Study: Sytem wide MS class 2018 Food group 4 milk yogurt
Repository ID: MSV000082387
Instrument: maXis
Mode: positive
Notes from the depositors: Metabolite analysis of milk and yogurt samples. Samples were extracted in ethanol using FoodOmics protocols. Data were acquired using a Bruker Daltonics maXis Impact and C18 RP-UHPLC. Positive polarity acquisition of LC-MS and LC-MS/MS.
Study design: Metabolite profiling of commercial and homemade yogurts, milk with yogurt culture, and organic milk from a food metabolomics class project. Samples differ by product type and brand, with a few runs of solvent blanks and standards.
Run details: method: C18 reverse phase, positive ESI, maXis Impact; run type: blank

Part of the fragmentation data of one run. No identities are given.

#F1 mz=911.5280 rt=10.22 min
质荷比 | 相对强度
---: | ---:
439.3747 | 4
515.4083 | 3
717.6030 | 7
743.6141 | 100
744.6171 | 42
745.6277 | 11
746.6336 | 5
769.6410 | 3
771.6453 | 7
772.6453 | 5

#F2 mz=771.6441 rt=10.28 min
质荷比 | 相对强度
---: | ---:
125.0011 | 3
184.0730 | 100
185.0751 | 5
467.4092 | 3
629.5504 | 14
630.5563 | 4
631.5527 | 3
717.5958 | 10
769.6345 | 15
771.6456 | 34

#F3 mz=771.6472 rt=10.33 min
质荷比 | 相对强度
---: | ---:
184.0421 | 5
184.0730 | 100
185.0753 | 8
629.5483 | 16
630.5530 | 5
717.6016 | 17
718.5970 | 5
769.6337 | 22
771.6435 | 30

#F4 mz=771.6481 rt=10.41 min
质荷比 | 相对强度
---: | ---:
184.0716 | 100
629.5550 | 10
630.5602 | 5
717.6042 | 12
769.6313 | 37
771.6455 | 37

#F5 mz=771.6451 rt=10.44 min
质荷比 | 相对强度
---: | ---:
184.0729 | 100
487.3739 | 5
629.5565 | 5
630.5506 | 6
717.6044 | 16
769.6318 | 37
771.6481 | 41

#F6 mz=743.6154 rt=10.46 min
质荷比 | 相对强度
---: | ---:
149.0439 | 8
167.0546 | 8
184.0739 | 3
221.0835 | 3
225.0411 | 7
239.0939 | 4
266.9994 | 2
281.0508 | 9
282.0533 | 2
285.0083 | 2
299.0625 | 21
300.0641 | 6
301.0572 | 3
341.0217 | 4
344.9756 | 4
355.0680 | 7
359.0276 | 10
360.0294 | 4
415.0346 | 6
416.0337 | 4
429.0861 | 3
437.3690 | 2
439.3795 | 8
440.3779 | 2
461.3566 | 5
462.3593 | 2
465.3914 | 2
487.3775 | 4
515.4299 | 3
549.4874 | 4
577.5239 | 4
578.5234 | 3
603.5371 | 13
604.5383 | 5
605.5507 | 3
743.6186 | 100

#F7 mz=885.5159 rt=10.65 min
质荷比 | 相对强度
---: | ---:
439.3742 | 7
461.3658 | 3
462.3643 | 4
717.6003 | 100
718.5997 | 47
719.6061 | 15
743.6168 | 24
744.6200 | 18
745.6339 | 7
883.7244 | 5

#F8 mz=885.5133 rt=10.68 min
质荷比 | 相对强度
---: | ---:
439.3770 | 6
461.3608 | 4
717.6016 | 100
718.6061 | 67
719.6074 | 15
743.6203 | 36
744.6202 | 14
745.6155 | 8
771.6445 | 4
883.7291 | 4

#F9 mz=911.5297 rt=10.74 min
质荷比 | 相对强度
---: | ---:
173.9873 | 6
215.9999 | 7
439.3768 | 5
461.3596 | 4
717.6008 | 4
743.6187 | 100
744.6194 | 56
745.6303 | 16
769.6357 | 5
770.6338 | 4
771.6461 | 6
772.6516 | 3
797.6668 | 4

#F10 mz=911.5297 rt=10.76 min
质荷比 | 相对强度
---: | ---:
173.9885 | 5
216.0009 | 7
439.3781 | 4
717.5949 | 4
743.6185 | 100
744.6211 | 57
745.6232 | 16
769.6409 | 9

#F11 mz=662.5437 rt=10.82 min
质荷比 | 相对强度
---: | ---:
383.3134 | 28
405.2932 | 16
411.3454 | 22
433.3324 | 19
461.3725 | 20
467.4109 | 26
495.4325 | 21
662.5410 | 100

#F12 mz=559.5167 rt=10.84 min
质荷比 | 相对强度
---: | ---:
557.4980 | 5
559.5180 | 100

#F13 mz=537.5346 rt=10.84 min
质荷比 | 相对强度
---: | ---:
281.2945 | 20
282.2773 | 100
283.2828 | 25
299.3064 | 17
537.5334 | 4

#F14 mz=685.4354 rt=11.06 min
质荷比 | 相对强度
---: | ---:
383.3137 | 4
405.2927 | 2
437.3611 | 3
549.4849 | 4
683.4091 | 2
685.4373 | 100

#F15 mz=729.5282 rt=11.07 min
质荷比 | 相对强度
---: | ---:
661.5383 | 21
662.5358 | 12
685.4356 | 100
686.4380 | 62
687.4423 | 14
688.4491 | 4

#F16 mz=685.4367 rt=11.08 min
质荷比 | 相对强度
---: | ---:
383.3218 | 3
409.3305 | 2
549.4910 | 2
683.4550 | 2
685.4376 | 100

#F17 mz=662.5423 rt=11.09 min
质荷比 | 相对强度
---: | ---:
311.2902 | 8
377.2660 | 9
383.3119 | 34
385.9080 | 9
405.2986 | 21
406.3012 | 8
411.3452 | 30
433.3322 | 14
495.2667 | 21
496.2656 | 9
523.4735 | 26
524.4810 | 13
545.4611 | 13
551.3275 | 22
607.3880 | 10
662.5449 | 100

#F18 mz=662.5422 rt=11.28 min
质荷比 | 相对强度
---: | ---:
71.0852 | 5
239.2366 | 5
355.2887 | 11
356.2827 | 7
377.2603 | 7
383.3151 | 45
384.3161 | 7
405.2981 | 18
406.2970 | 6
551.5010 | 23
552.5103 | 13
553.5101 | 5
573.4841 | 9
662.5444 | 100

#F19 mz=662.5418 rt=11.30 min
质荷比 | 相对强度
---: | ---:
239.2361 | 4
355.2841 | 11
383.3148 | 33
384.3180 | 6
405.2977 | 21
406.2936 | 3
433.3284 | 4
551.5049 | 25
552.5052 | 7
573.4789 | 9
662.5406 | 100

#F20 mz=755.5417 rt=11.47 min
质荷比 | 相对强度
---: | ---:
383.3154 | 5
405.3017 | 4
431.3146 | 5
577.5186 | 4
599.5026 | 4
687.5558 | 100
688.5560 | 62
689.5630 | 10

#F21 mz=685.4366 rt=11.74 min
质荷比 | 相对强度
---: | ---:
685.4368 | 100

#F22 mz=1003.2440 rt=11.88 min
质荷比 | 相对强度
---: | ---:
158.9667 | 6
226.9536 | 7
300.0649 | 6
355.0648 | 12
356.0664 | 7
371.1096 | 6
853.7358 | 7
854.7267 | 6
1003.2438 | 100

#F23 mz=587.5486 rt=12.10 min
质荷比 | 相对强度
---: | ---:
585.5283 | 2
587.5491 | 100

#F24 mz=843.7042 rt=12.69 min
质荷比 | 相对强度
---: | ---:
321.2384 | 15
587.4620 | 5
615.4921 | 5
839.6754 | 6
840.6749 | 9
841.6910 | 16
843.7054 | 100

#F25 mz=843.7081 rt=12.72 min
质荷比 | 相对强度
---: | ---:
293.2074 | 4
321.2392 | 18
322.2413 | 3
587.4644 | 6
589.4722 | 4
615.4897 | 5
616.5037 | 5
839.6855 | 4
840.6631 | 6
841.5904 | 4
841.6979 | 19
843.7056 | 100

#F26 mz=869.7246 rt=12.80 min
质荷比 | 相对强度
---: | ---:
321.2425 | 12
587.4673 | 5
641.5174 | 5
731.6147 | 15
732.6152 | 6
867.7078 | 15
869.7203 | 100

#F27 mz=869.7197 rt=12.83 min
质荷比 | 相对强度
---: | ---:
293.2063 | 5
321.2390 | 11
587.4698 | 5
641.5146 | 4
731.6191 | 18
732.6210 | 6
867.7039 | 13
869.7183 | 100

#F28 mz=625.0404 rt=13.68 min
质荷比 | 相对强度
---: | ---:
331.9533 | 1
393.9712 | 2
413.9781 | 2
415.9729 | 2
455.9867 | 2
475.9934 | 3
477.9897 | 5
540.0063 | 11
541.0084 | 1
558.0170 | 4
622.0292 | 100
623.0317 | 18

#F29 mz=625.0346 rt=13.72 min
质荷比 | 相对强度
---: | ---:
331.9545 | 1
393.9710 | 2
413.9767 | 2
415.9708 | 1
455.9879 | 2
475.9934 | 3
477.9896 | 4
540.0056 | 12
541.0079 | 2
558.0171 | 4
622.0289 | 100
623.0322 | 19

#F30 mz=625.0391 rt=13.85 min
质荷比 | 相对强度
---: | ---:
331.9533 | 1
393.9695 | 2
413.9768 | 2
415.9728 | 2
455.9874 | 2
475.9929 | 3
477.9888 | 5
540.0053 | 12
541.0084 | 2
558.0170 | 4
622.0292 | 100
623.0318 | 18

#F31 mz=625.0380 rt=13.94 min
质荷比 | 相对强度
---: | ---:
331.9532 | 1
351.9600 | 1
393.9708 | 2
413.9771 | 2
415.9728 | 2
455.9878 | 2
475.9934 | 3
477.9893 | 4
540.0062 | 12
541.0081 | 2
558.0163 | 4
622.0288 | 100
623.0315 | 17

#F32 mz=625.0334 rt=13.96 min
质荷比 | 相对强度
---: | ---:
331.9530 | 1
351.9600 | 1
393.9705 | 2
413.9772 | 2
415.9724 | 2
455.9875 | 2
475.9928 | 2
477.9884 | 4
540.0056 | 13
541.0075 | 2
558.0179 | 4
622.0289 | 100
623.0320 | 18
